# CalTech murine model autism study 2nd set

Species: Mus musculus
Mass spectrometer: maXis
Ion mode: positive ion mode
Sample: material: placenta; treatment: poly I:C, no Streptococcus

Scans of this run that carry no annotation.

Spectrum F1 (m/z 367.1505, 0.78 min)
{"mz": [367.152, 230.082, 247.105, 184.074, 156.080, 144.082, 229.096, 349.147, 170.061, 130.071], "intensity": [1000, 384, 265, 188, 178, 141, 106, 91, 88, 70]}

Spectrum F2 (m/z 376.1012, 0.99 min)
{"mz": [136.061, 351.670, 97.032, 286.138, 137.059, 121.086, 266.978, 110.070, 200.110, 374.189], "intensity": [1000, 197, 182, 149, 134, 130, 126, 123, 123, 112]}

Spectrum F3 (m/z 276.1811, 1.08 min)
{"mz": [276.180, 144.101, 85.031, 103.037, 242.009, 86.033, 259.029, 236.969, 230.973, 234.121], "intensity": [1000, 140, 133, 97, 71, 69, 67, 66, 64, 64]}

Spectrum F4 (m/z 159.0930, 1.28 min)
{"mz": [159.092, 132.081, 142.070, 90.947, 114.979, 135.943, 130.062, 131.015, 146.965, 141.963], "intensity": [1000, 323, 269, 122, 122, 79, 75, 75, 72, 65]}

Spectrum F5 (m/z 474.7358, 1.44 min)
{"mz": [474.738, 213.159, 185.162, 86.100, 426.791, 466.231, 368.674, 139.128, 201.124, 152.111], "intensity": [1000, 311, 201, 162, 87, 87, 82, 80, 78, 75]}

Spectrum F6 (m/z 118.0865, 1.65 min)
{"mz": [118.087, 99.046], "intensity": [1000, 53]}

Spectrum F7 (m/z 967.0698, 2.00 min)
{"mz": [922.011, 923.017, 921.914, 677.951, 789.967, 215.963, 245.071, 698.005, 790.990, 901.812], "intensity": [1000, 241, 124, 86, 70, 65, 65, 64, 62, 57]}

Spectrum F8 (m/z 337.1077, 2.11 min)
{"mz": [337.106, 189.075, 303.095, 85.032, 129.064, 202.085, 188.068, 317.099, 177.031, 179.053], "intensity": [1000, 229, 221, 169, 165, 160, 156, 130, 117, 117]}

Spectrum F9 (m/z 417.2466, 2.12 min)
{"mz": [417.246, 329.132, 405.030, 165.060, 194.039, 197.027, 231.103, 415.182, 399.303, 415.221], "intensity": [1000, 153, 142, 120, 113, 113, 113, 113, 102, 99]}

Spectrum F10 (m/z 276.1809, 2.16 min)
{"mz": [276.184, 145.046, 85.034, 98.068, 239.995, 267.919, 217.112, 158.099, 115.077, 213.091], "intensity": [1000, 121, 99, 90, 87, 80, 78, 76, 73, 73]}

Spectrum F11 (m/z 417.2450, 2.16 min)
{"mz": [417.244, 173.126, 86.100, 400.226, 282.086, 271.166, 226.164, 318.928, 382.203, 242.154], "intensity": [1000, 135, 129, 85, 83, 81, 68, 66, 66, 62]}

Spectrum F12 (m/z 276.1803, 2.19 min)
{"mz": [276.180, 85.028, 217.107, 166.000, 132.012, 146.023, 118.013, 267.746, 199.051, 228.087], "intensity": [1000, 387, 132, 129, 126, 126, 116, 113, 101, 97]}

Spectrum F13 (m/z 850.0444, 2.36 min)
{"mz": [808.000, 850.057, 809.005, 349.151, 675.989, 599.643, 163.062, 807.899, 328.979, 245.940], "intensity": [1000, 542, 239, 189, 189, 166, 163, 143, 123, 120]}

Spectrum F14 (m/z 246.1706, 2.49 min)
{"mz": [246.174, 85.030, 185.082, 216.909, 227.082, 154.075, 118.943, 114.120, 228.084, 86.031], "intensity": [1000, 291, 117, 114, 100, 97, 94, 87, 84, 80]}

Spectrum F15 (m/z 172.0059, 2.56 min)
{"mz": [172.006, 105.034, 150.015, 86.956, 126.095, 84.962, 113.022, 151.018, 129.994], "intensity": [1000, 166, 160, 76, 67, 58, 58, 47, 35]}

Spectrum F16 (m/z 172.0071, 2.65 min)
{"mz": [172.007, 105.035, 84.961, 153.996, 162.008, 111.984, 150.013, 97.997, 143.995], "intensity": [1000, 132, 114, 105, 70, 64, 64, 55, 50]}

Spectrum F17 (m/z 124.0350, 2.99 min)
{"mz": [113.966], "intensity": [1000]}

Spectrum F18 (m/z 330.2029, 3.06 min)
{"mz": [330.200, 217.118, 211.142, 86.098, 328.184, 315.779, 184.160, 315.975, 109.052, 323.839], "intensity": [1000, 993, 317, 284, 151, 147, 140, 137, 133, 130]}

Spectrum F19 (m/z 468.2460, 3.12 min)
{"mz": [468.248, 199.108, 466.258, 353.181, 465.749, 465.232, 101.072, 171.110, 335.179, 155.084], "intensity": [1000, 191, 191, 187, 152, 140, 135, 131, 126, 116]}

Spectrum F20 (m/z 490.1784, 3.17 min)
{"mz": [490.180, 171.061, 488.281, 129.100, 126.038, 241.131, 488.248, 153.105, 487.782, 86.096], "intensity": [1000, 293, 256, 182, 172, 163, 161, 155, 145, 141]}

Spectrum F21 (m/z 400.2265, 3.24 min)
{"mz": [400.229, 120.084, 129.103, 398.215, 86.098, 116.073, 198.111, 199.177, 133.060, 110.073], "intensity": [1000, 544, 534, 500, 441, 397, 373, 343, 323, 309]}

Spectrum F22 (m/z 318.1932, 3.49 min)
{"mz": [318.191, 157.086, 155.085, 259.122, 173.091, 86.099, 175.097, 316.183, 214.163, 120.081], "intensity": [1000, 258, 123, 100, 97, 94, 89, 88, 78, 76]}

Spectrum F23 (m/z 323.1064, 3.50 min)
{"mz": [192.103, 146.098, 323.107, 120.079, 132.013, 86.097, 193.099, 116.074, 129.104, 126.052], "intensity": [1000, 484, 393, 199, 137, 92, 92, 64, 63, 62]}

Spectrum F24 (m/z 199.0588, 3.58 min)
{"mz": [199.059, 174.980, 120.009, 152.057, 158.971, 98.968, 177.984, 157.058, 160.037, 84.958], "intensity": [1000, 122, 97, 97, 94, 91, 85, 79, 79, 70]}

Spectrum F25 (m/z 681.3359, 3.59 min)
{"mz": [681.329, 679.309, 129.105, 227.099, 678.810, 226.118, 120.082, 519.252, 359.158, 273.068], "intensity": [1000, 799, 417, 302, 284, 281, 222, 219, 216, 207]}

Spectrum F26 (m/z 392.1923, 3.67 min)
{"mz": [116.072, 136.067, 295.161, 170.059, 129.102, 86.098, 195.205, 216.095, 256.131, 326.138], "intensity": [1000, 896, 753, 702, 610, 597, 597, 545, 532, 507]}

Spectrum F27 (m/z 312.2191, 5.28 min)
{"mz": [312.216, 240.089, 85.030, 211.089, 136.080, 297.124, 149.060, 212.092, 269.130, 81.072], "intensity": [1000, 960, 501, 348, 168, 165, 156, 128, 119, 109]}

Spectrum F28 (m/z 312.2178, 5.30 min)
{"mz": [312.216, 297.121, 255.120, 240.090, 241.127, 297.002, 174.060, 221.039, 212.091, 215.097], "intensity": [1000, 708, 583, 448, 161, 148, 143, 143, 139, 135]}

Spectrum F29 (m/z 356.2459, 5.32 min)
{"mz": [356.242, 133.107, 85.029, 341.213, 271.121, 225.016, 347.158, 269.132, 299.117, 93.071], "intensity": [1000, 163, 136, 119, 105, 100, 94, 91, 80, 75]}

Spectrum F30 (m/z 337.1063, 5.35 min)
{"mz": [337.105, 143.085, 260.108, 120.084, 108.047, 193.077, 238.128, 167.069, 299.209, 308.111], "intensity": [1000, 228, 129, 118, 110, 110, 110, 106, 106, 106]}

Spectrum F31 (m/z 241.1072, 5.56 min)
{"mz": [241.105, 223.171, 221.271, 152.040, 130.107, 146.061, 190.044, 177.124, 223.103, 163.095], "intensity": [1000, 124, 114, 104, 91, 87, 87, 84, 84, 81]}

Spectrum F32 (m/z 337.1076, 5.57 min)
{"mz": [337.107, 245.071, 335.157, 275.161, 195.058, 265.084, 189.165, 225.010, 190.165, 247.120], "intensity": [1000, 112, 112, 106, 92, 86, 78, 78, 75, 75]}

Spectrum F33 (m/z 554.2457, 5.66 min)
{"mz": [554.248, 552.339, 538.286, 377.293, 536.229, 534.324, 518.239, 184.070, 551.328, 139.847], "intensity": [1000, 319, 115, 111, 97, 86, 85, 75, 68, 59]}

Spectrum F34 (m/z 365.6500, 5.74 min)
{"mz": [305.141, 287.132, 252.130, 264.125, 236.095, 275.132, 225.100, 245.120, 222.118, 360.082], "intensity": [1000, 148, 142, 137, 135, 135, 110, 99, 81, 63]}

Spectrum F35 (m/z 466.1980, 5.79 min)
{"mz": [466.197, 406.179, 297.124, 285.120, 319.131, 302.134, 393.172, 408.163, 226.111, 464.272], "intensity": [1000, 119, 57, 51, 50, 48, 43, 41, 39, 39]}

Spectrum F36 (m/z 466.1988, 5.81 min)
{"mz": [466.197, 297.120, 464.289, 212.094, 331.127, 406.177, 218.114, 451.193, 378.143, 145.108], "intensity": [1000, 113, 111, 98, 91, 82, 78, 71, 69, 67]}

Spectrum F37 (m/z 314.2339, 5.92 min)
{"mz": [314.231, 149.065, 85.028, 169.097, 131.005, 285.035, 105.047, 227.114, 156.075, 81.073], "intensity": [1000, 420, 357, 140, 126, 126, 122, 115, 98, 94]}

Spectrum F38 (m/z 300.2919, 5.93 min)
{"mz": [300.293, 264.269, 282.280, 265.273, 283.282, 145.101, 123.108, 264.231, 277.151, 285.058], "intensity": [1000, 790, 658, 323, 210, 179, 125, 125, 125, 117]}

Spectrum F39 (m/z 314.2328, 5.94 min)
{"mz": [314.237, 149.014, 149.059, 269.964, 239.048, 143.076, 243.214, 256.005, 85.028, 184.067], "intensity": [1000, 161, 151, 145, 132, 125, 125, 102, 92, 89]}

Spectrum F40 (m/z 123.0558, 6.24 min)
{"mz": [123.058], "intensity": [1000]}

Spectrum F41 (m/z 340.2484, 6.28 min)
{"mz": [340.253, 85.029, 270.933, 266.162, 108.048, 171.049, 278.108, 302.214, 292.971, 308.244], "intensity": [1000, 324, 167, 133, 114, 105, 105, 105, 100, 100]}

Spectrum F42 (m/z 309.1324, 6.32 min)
{"mz": [309.134, 124.069, 95.087, 113.061, 84.083, 179.992, 183.020, 292.235, 172.014, 199.981], "intensity": [1000, 78, 70, 68, 62, 60, 58, 54, 50, 50]}

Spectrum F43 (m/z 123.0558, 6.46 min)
{"mz": [123.056, 121.038, 76.933], "intensity": [1000, 61, 29]}

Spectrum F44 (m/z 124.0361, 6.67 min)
{"mz": [122.017, 93.021], "intensity": [1000, 789]}

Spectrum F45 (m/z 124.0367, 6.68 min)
{"mz": [124.039, 84.961, 115.962], "intensity": [1000, 210, 150]}

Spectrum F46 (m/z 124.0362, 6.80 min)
{"mz": [124.038, 114.960, 95.048], "intensity": [1000, 426, 397]}

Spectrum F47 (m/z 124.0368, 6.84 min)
{"mz": [124.041, 84.961, 114.026, 80.047, 105.013], "intensity": [1000, 377, 238, 164, 164]}

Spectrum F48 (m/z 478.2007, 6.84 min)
{"mz": [478.204, 450.200, 175.088, 161.137, 457.337, 265.087, 343.128, 123.050, 303.235, 461.180], "intensity": [1000, 220, 192, 182, 182, 167, 167, 164, 160, 157]}

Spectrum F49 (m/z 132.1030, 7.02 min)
{"mz": [132.102, 86.094, 129.033, 122.020, 120.028, 87.101, 106.012], "intensity": [1000, 310, 146, 142, 107, 96, 84]}

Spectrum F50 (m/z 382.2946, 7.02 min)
{"mz": [382.294, 311.184, 85.031, 291.158, 227.133, 278.196, 142.121, 380.232, 317.177, 87.043], "intensity": [1000, 108, 103, 100, 97, 97, 89, 89, 86, 83]}

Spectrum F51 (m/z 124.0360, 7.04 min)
{"mz": [78.035], "intensity": [1000]}

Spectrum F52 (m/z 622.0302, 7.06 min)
{"mz": [622.029, 540.006, 245.936, 349.970, 329.964, 393.971, 455.982, 288.138, 352.969, 371.194], "intensity": [1000, 84, 72, 67, 60, 53, 53, 52, 47, 46]}

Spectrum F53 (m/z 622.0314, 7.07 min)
{"mz": [622.030, 540.006, 455.995, 393.980, 228.915, 247.930, 426.318, 286.271, 288.932, 415.971], "intensity": [1000, 103, 56, 55, 54, 51, 50, 49, 49, 42]}

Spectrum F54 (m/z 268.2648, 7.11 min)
{"mz": [268.264, 100.072, 237.128, 195.029, 86.059, 187.156, 166.079, 149.013, 177.000, 167.023], "intensity": [1000, 119, 97, 82, 80, 61, 54, 48, 48, 43]}

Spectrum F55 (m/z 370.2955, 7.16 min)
{"mz": [370.295, 85.029, 368.287, 268.959, 278.068, 145.098, 342.139, 187.109, 209.195, 202.060], "intensity": [1000, 141, 134, 91, 91, 82, 78, 76, 76, 69]}

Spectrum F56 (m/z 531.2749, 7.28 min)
{"mz": [119.088, 531.279, 118.087, 120.092, 86.102, 437.224, 437.195, 415.205, 263.130, 264.132], "intensity": [1000, 244, 241, 143, 112, 108, 105, 101, 96, 89]}

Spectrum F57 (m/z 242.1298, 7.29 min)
{"mz": [242.128, 77.039, 137.094, 217.119, 210.102, 161.096, 163.149, 226.108, 173.003, 229.076], "intensity": [1000, 170, 162, 140, 131, 118, 114, 114, 105, 105]}

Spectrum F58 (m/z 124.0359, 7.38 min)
{"mz": [109.037, 95.127, 84.963, 106.028], "intensity": [1000, 650, 450, 425]}

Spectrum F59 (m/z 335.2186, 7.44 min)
{"mz": [335.221, 317.210, 333.201, 326.665, 174.991, 222.060, 119.088, 115.056, 149.059, 179.088], "intensity": [1000, 97, 55, 54, 52, 49, 48, 43, 43, 40]}

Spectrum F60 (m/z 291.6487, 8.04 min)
{"mz": [104.107, 184.077, 216.980, 118.920, 149.011, 210.963, 283.144, 172.952, 198.969, 187.046], "intensity": [1000, 850, 489, 472, 406, 389, 294, 278, 244, 217]}

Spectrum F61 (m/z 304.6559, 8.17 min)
{"mz": [184.076, 104.106, 240.104, 107.090, 95.083, 228.981, 258.039, 198.970, 233.116, 167.025], "intensity": [1000, 364, 289, 282, 278, 258, 234, 213, 210, 192]}

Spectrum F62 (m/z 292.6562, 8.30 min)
{"mz": [184.070, 180.956, 290.878, 267.062, 86.096, 112.991, 104.106, 290.689, 207.092, 273.204], "intensity": [1000, 724, 724, 690, 655, 621, 604, 604, 534, 534]}

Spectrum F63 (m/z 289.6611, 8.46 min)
{"mz": [184.075, 240.101, 104.106, 247.241, 288.140, 91.058, 256.001, 169.020, 231.887, 280.864], "intensity": [1000, 460, 385, 323, 317, 292, 292, 286, 255, 242]}

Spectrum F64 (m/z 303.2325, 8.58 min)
{"mz": [303.230, 240.101, 145.099, 184.075, 91.054, 81.072, 267.209, 147.080, 285.224, 285.262], "intensity": [1000, 244, 241, 210, 202, 191, 175, 159, 159, 156]}

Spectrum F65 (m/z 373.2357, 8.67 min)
{"mz": [373.237, 371.292, 371.328, 254.251, 350.657, 97.101, 371.163, 371.219, 326.265, 371.244], "intensity": [1000, 120, 105, 58, 56, 44, 43, 35, 31, 31]}

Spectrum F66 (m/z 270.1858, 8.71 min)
{"mz": [270.185, 242.194, 184.111, 243.196, 254.250, 244.267, 214.158, 200.144, 186.130, 144.079], "intensity": [1000, 937, 296, 255, 234, 183, 134, 121, 106, 104]}

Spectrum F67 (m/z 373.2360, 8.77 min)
{"mz": [373.238, 371.229, 371.274, 259.176, 161.133, 327.192, 254.251, 85.030, 193.165, 310.204], "intensity": [1000, 94, 90, 42, 40, 40, 39, 38, 37, 37]}

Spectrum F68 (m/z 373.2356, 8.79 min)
{"mz": [373.235, 355.278, 371.229, 119.085, 305.249, 261.080, 325.334, 175.903, 371.276, 164.147], "intensity": [1000, 97, 97, 72, 72, 68, 66, 64, 64, 62]}

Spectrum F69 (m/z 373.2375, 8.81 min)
{"mz": [373.236, 119.089, 103.042, 221.970, 253.254, 81.072, 278.060, 371.301, 332.247, 232.923], "intensity": [1000, 221, 94, 86, 79, 76, 74, 74, 71, 69]}

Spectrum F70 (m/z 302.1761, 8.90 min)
{"mz": [184.074, 136.933, 299.673, 181.028, 279.153, 240.097, 291.175, 281.153, 154.941, 180.959], "intensity": [1000, 489, 466, 431, 396, 379, 379, 276, 264, 247]}

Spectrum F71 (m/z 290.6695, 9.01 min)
{"mz": [184.077, 180.951, 131.002, 118.085, 267.142, 286.027, 174.866, 228.981, 219.169, 220.961], "intensity": [1000, 424, 391, 370, 370, 370, 315, 304, 283, 283]}

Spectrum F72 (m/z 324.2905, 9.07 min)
{"mz": [324.291, 299.672, 291.172, 184.073, 300.178, 95.085, 228.981, 283.262, 112.991, 240.101], "intensity": [1000, 708, 566, 408, 209, 147, 147, 141, 122, 122]}

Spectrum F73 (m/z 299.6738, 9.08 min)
{"mz": [299.674, 291.165, 184.072, 112.991, 163.150, 147.076, 258.280, 118.924, 133.112, 163.017], "intensity": [1000, 283, 235, 163, 130, 120, 120, 116, 116, 116]}

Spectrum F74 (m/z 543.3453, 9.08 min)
{"mz": [487.280, 104.107, 543.346, 341.307, 146.983, 198.969, 488.290, 184.076, 506.368, 102.057], "intensity": [1000, 691, 675, 214, 148, 141, 140, 100, 95, 77]}

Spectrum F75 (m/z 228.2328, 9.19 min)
{"mz": [228.235, 196.128, 119.975, 204.132, 184.982, 193.131, 187.040, 195.999, 223.045, 135.944], "intensity": [1000, 152, 149, 130, 101, 101, 94, 94, 94, 91]}

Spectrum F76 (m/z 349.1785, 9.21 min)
{"mz": [349.177, 347.217, 95.087, 151.072, 161.145, 289.906, 123.079, 173.136, 153.167, 333.166], "intensity": [1000, 276, 126, 106, 97, 97, 94, 94, 91, 88]}

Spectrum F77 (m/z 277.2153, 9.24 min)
{"mz": [107.088, 122.100, 149.027, 193.120, 205.088, 135.094, 207.144, 175.139, 121.102, 199.157], "intensity": [1000, 976, 930, 697, 697, 674, 674, 651, 628, 628]}

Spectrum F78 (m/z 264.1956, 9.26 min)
{"mz": [264.195, 137.049, 152.073, 216.000, 154.069, 187.987, 119.087, 255.084, 152.030, 152.053], "intensity": [1000, 449, 316, 95, 92, 92, 88, 88, 82, 75]}

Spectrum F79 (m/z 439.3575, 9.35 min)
{"mz": [439.354, 245.193, 421.344, 149.135, 187.147, 139.112, 135.117, 173.132, 219.175, 195.174], "intensity": [1000, 463, 400, 336, 247, 212, 201, 194, 192, 187]}

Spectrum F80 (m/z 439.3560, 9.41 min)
{"mz": [439.360, 140.069, 149.134, 245.188, 184.072, 119.087, 273.227, 173.131, 421.340, 313.260], "intensity": [1000, 350, 269, 252, 235, 221, 211, 184, 184, 177]}

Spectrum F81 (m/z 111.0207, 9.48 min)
{"mz": [97.012, 106.016, 88.005, 98.009, 109.018, 84.001, 100.095, 108.118, 107.011, 109.140], "intensity": [1000, 649, 407, 232, 213, 171, 137, 133, 128, 128]}

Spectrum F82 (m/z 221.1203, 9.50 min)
{"mz": [221.121, 149.010, 167.023, 175.100, 131.002, 195.105, 91.053, 211.118, 212.111, 83.086], "intensity": [1000, 324, 102, 87, 77, 65, 51, 51, 48, 43]}

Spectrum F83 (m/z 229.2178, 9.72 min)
{"mz": [229.220, 85.101, 144.995, 205.096, 163.963, 115.967, 188.944, 150.934, 98.067, 227.054], "intensity": [1000, 315, 131, 127, 124, 90, 82, 79, 75, 75]}

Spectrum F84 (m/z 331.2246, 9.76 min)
{"mz": [331.223, 123.167, 277.210, 308.142, 311.260, 218.121, 183.214, 151.084, 283.103, 329.289], "intensity": [1000, 67, 57, 57, 46, 45, 43, 42, 42, 39]}

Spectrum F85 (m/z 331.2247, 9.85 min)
{"mz": [331.229, 148.080, 220.022, 329.217, 273.225, 184.980, 125.000, 123.119, 98.987, 152.046], "intensity": [1000, 165, 165, 158, 151, 140, 136, 132, 129, 118]}

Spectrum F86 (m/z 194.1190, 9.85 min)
{"mz": [194.119, 137.055, 192.171, 111.117, 81.068, 130.034, 128.992, 182.040, 81.902], "intensity": [1000, 112, 109, 103, 100, 94, 88, 82, 79]}

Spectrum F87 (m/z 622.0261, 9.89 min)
{"mz": [622.025, 184.074, 477.986, 245.937, 540.006, 456.003, 475.997, 619.365, 478.240, 331.954], "intensity": [1000, 392, 123, 102, 94, 86, 81, 78, 75, 73]}

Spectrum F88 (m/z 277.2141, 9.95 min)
{"mz": [277.211, 151.063, 256.151, 166.089, 239.920, 134.059, 167.095, 252.976, 196.070, 203.023], "intensity": [1000, 425, 372, 227, 208, 198, 174, 159, 126, 111]}

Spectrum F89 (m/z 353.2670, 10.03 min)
{"mz": [353.267, 351.230, 184.073, 264.268], "intensity": [1000, 462, 25, 19]}

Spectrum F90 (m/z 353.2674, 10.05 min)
{"mz": [353.267, 351.231, 184.075, 264.272, 256.268], "intensity": [1000, 425, 100, 58, 19]}

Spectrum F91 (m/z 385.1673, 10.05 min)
{"mz": [385.164, 140.984, 166.999, 191.001, 215.020, 205.010, 209.011, 383.178, 155.003, 189.006], "intensity": [1000, 431, 416, 412, 378, 344, 318, 285, 281, 270]}

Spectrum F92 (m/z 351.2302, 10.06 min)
{"mz": [351.229, 184.074, 264.268, 331.216, 349.243, 265.269, 349.265, 343.296, 79.056, 313.210], "intensity": [1000, 177, 132, 116, 79, 50, 49, 42, 37, 34]}

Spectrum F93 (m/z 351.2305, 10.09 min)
{"mz": [351.230, 184.073, 264.270, 343.286, 265.275, 130.077, 256.266, 343.780, 349.207, 322.262], "intensity": [1000, 875, 778, 407, 144, 81, 75, 66, 56, 51]}

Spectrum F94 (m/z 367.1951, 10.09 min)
{"mz": [367.196, 306.257, 365.144, 205.147, 309.906, 151.017, 164.157, 179.036, 89.068, 182.988], "intensity": [1000, 131, 121, 95, 93, 83, 83, 80, 78, 75]}

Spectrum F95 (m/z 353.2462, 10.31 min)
{"mz": [184.074, 264.270, 353.244, 343.289, 343.791, 265.272, 86.097, 256.265, 124.999, 331.301], "intensity": [1000, 710, 513, 240, 132, 122, 65, 64, 62, 49]}

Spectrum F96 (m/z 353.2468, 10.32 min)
{"mz": [184.074, 264.269, 353.247, 343.286, 343.786, 185.079, 265.274, 124.999], "intensity": [1000, 634, 252, 237, 93, 80, 80, 49]}

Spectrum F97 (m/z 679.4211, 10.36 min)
{"mz": [679.417, 184.074, 350.302, 677.380, 185.075, 125.000, 371.268], "intensity": [1000, 659, 83, 63, 38, 31, 30]}

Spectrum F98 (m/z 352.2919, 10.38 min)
{"mz": [184.074, 264.270, 350.303, 343.286, 343.787, 265.273, 86.097, 344.291, 125.001], "intensity": [1000, 522, 312, 245, 116, 91, 56, 53, 47]}

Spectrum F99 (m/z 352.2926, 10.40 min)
{"mz": [184.073, 264.269, 343.286, 343.789, 125.000, 265.275, 350.310, 185.079], "intensity": [1000, 726, 184, 142, 128, 82, 66, 58]}

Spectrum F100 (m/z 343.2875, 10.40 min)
{"mz": [184.073, 264.268, 185.071, 224.169, 256.272, 265.275, 341.266, 343.283, 194.006, 99.111], "intensity": [1000, 511, 102, 82, 79, 71, 68, 65, 47, 41]}
